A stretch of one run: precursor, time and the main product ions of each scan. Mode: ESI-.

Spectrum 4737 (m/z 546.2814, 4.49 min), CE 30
strong (>30%): 60.5876 60.6960 60.6989 96.9600

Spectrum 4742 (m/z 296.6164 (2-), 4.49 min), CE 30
strong (>30%): 296.6162
weak (<5%): 96.9601 189.0552 227.3072 253.1222 298.1171 496.2726 497.2758

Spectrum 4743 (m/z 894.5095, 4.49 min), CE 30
strong (>30%): 487.2356 488.2391
medium (5-30%): 489.2375
weak (<5%): 469.2245 470.2285 485.2185 485.2922 490.2386

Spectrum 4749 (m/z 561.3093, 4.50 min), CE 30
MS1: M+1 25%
strong (>30%): 561.3088
weak (<5%): 62.3689

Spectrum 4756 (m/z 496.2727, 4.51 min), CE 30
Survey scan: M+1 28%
strong (>30%): 496.2718
weak (<5%): 496.0814 496.1196 496.4639

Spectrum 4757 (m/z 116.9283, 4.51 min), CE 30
strong (>30%): 116.9283
weak (<5%): 73.0294 99.9257

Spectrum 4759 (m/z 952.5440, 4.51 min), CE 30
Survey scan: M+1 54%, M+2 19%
strong (>30%): 487.2349
weak (<5%): 488.2383

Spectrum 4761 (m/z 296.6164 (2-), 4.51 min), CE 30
strong (>30%): 296.6162
weak (<5%): 96.9600 253.1230 298.1181 496.2726 497.2763

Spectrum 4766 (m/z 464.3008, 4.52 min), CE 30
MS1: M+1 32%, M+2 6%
strong (>30%): 464.2999
weak (<5%): 74.0247

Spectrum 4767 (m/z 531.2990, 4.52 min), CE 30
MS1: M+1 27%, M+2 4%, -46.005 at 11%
strong (>30%): 531.2970
weak (<5%): 59.0342 298.1172 485.2910

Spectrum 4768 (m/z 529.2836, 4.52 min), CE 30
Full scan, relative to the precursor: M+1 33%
strong (>30%): 529.2827
medium (5-30%): 297.1188
weak (<5%): 96.9600

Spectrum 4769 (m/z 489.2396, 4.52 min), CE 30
strong (>30%): 489.2368
weak (<5%): 96.9601

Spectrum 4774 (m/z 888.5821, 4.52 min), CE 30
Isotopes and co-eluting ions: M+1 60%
strong (>30%): 464.3003
medium (5-30%): 465.3044
weak (<5%): 407.2787 479.3101 480.3050 481.3168 487.2364

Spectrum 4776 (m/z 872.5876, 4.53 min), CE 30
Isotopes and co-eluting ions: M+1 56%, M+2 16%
strong (>30%): 464.3000
medium (5-30%): 465.3045
weak (<5%): 463.3045

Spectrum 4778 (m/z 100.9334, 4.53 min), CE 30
strong (>30%): 100.9334
weak (<5%): 73.0294

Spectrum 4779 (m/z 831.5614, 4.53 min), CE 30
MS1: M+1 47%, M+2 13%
strong (>30%): 423.2734
medium (5-30%): 407.2792
weak (<5%): 421.2590 422.2621 424.2773

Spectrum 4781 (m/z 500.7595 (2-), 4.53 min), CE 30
strong (>30%): 296.6162
medium (5-30%): 297.1186 464.3008
weak (<5%): 295.6081 296.1118 297.6165 465.3056

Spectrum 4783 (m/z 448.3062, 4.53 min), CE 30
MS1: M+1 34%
strong (>30%): 448.3051
medium (5-30%): 74.0246

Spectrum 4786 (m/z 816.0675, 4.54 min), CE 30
strong (>30%): 407.2785
medium (5-30%): 408.2822

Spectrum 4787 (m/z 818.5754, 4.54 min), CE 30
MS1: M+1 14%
strong (>30%): 407.2792 408.2822 409.2846
medium (5-30%): 410.2876

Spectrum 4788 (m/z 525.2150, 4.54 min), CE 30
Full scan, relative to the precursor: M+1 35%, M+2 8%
strong (>30%): 116.9283 152.9955
medium (5-30%): 78.9590 153.9988 432.3101 437.2663 438.2692
weak (<5%): 80.9653 96.9602 99.9263 113.0246 117.0195 117.9282 171.0062 407.2740 433.3103 445.2701

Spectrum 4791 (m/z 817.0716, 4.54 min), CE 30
strong (>30%): 407.2789 408.2821
medium (5-30%): 409.2853

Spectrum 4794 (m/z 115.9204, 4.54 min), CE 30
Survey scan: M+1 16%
strong (>30%): 115.9205
medium (5-30%): 99.9257
weak (<5%): 73.0294

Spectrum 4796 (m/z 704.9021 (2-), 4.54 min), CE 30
strong (>30%): 296.6162
medium (5-30%): 297.1183
weak (<5%): 151.0397 165.0554 166.0588 195.0659 295.6090 296.1117 297.6164 354.1094 369.1326 370.1367 656.2216 657.2268

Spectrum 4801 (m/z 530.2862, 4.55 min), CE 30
strong (>30%): 530.2846
weak (<5%): 58.9217 59.0342 96.9599 297.1182

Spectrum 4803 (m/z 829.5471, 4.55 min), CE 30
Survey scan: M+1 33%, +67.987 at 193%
strong (>30%): 407.2790 421.2582
weak (<5%): 377.2693 403.2484 408.2823 422.2616 439.2690

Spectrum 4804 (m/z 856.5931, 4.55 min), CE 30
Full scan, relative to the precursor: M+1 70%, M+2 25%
strong (>30%): 448.3056
medium (5-30%): 407.2791 408.2833 447.2947 449.3061 487.2333
weak (<5%): 446.2910 488.2374 489.3204

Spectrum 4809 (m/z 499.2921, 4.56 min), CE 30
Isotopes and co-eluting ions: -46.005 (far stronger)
strong (>30%): 499.2892
weak (<5%): 80.9650

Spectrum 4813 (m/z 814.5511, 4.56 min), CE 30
strong (>30%): 407.2780
medium (5-30%): 405.2635 406.2677
weak (<5%): 408.2816

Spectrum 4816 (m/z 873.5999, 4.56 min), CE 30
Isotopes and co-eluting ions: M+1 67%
strong (>30%): 465.3187
medium (5-30%): 464.3041 466.3237
weak (<5%): 417.2998 463.3053

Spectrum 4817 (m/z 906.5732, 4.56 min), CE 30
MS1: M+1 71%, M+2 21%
strong (>30%): 498.2874
medium (5-30%): 496.2722 497.2762 499.2906
weak (<5%): 500.2883

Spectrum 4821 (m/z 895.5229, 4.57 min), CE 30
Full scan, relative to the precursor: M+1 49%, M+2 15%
strong (>30%): 487.2346
medium (5-30%): 488.2383

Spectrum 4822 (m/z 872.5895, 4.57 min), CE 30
strong (>30%): 465.3203
medium (5-30%): 466.3239
weak (<5%): 417.2998 464.3043

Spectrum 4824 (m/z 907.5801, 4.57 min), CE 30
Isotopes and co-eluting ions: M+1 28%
strong (>30%): 498.2877 499.2909
medium (5-30%): 500.2899
weak (<5%): 496.2699 497.2761 501.3179

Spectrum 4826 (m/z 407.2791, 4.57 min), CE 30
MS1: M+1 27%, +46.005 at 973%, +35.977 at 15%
strong (>30%): 407.2783
weak (<5%): 405.2641

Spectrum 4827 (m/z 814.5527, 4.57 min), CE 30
strong (>30%): 407.2782
medium (5-30%): 405.2634 406.2672
weak (<5%): 408.2822

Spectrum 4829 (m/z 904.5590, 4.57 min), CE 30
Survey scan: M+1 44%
strong (>30%): 496.2721 498.2879
medium (5-30%): 497.2759 499.2917
weak (<5%): 407.2793 495.3325 500.2887

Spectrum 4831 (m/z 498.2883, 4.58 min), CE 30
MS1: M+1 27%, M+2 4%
strong (>30%): 498.2871
weak (<5%): 498.0948 498.4405 498.4797

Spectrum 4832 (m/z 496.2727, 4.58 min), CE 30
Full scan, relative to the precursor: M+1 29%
strong (>30%): 496.2719
weak (<5%): 496.0806 496.1192 496.4205 496.4630

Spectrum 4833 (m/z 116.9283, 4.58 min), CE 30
strong (>30%): 116.9283
weak (<5%): 73.0294 99.9256

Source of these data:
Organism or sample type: Mus musculus
Acquired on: Thermo Orbitrap Exploris 120
Study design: Young mice were gavaged with sodium fluoride at low or high dose or with saline for 8 weeks to test how fluoride affects the intestinal barrier and gut microbiota. Ileal contents were profiled by untargeted metabolomics to link metabolite changes to barrier and cytoskeleton effects.
Extract: 80% methanol-water
Time: 8 weeks
Material: ileal contents
Strain: C57BL/6J
Treatment: saline control (gavage)
Dose: 0 mg/kg
Study: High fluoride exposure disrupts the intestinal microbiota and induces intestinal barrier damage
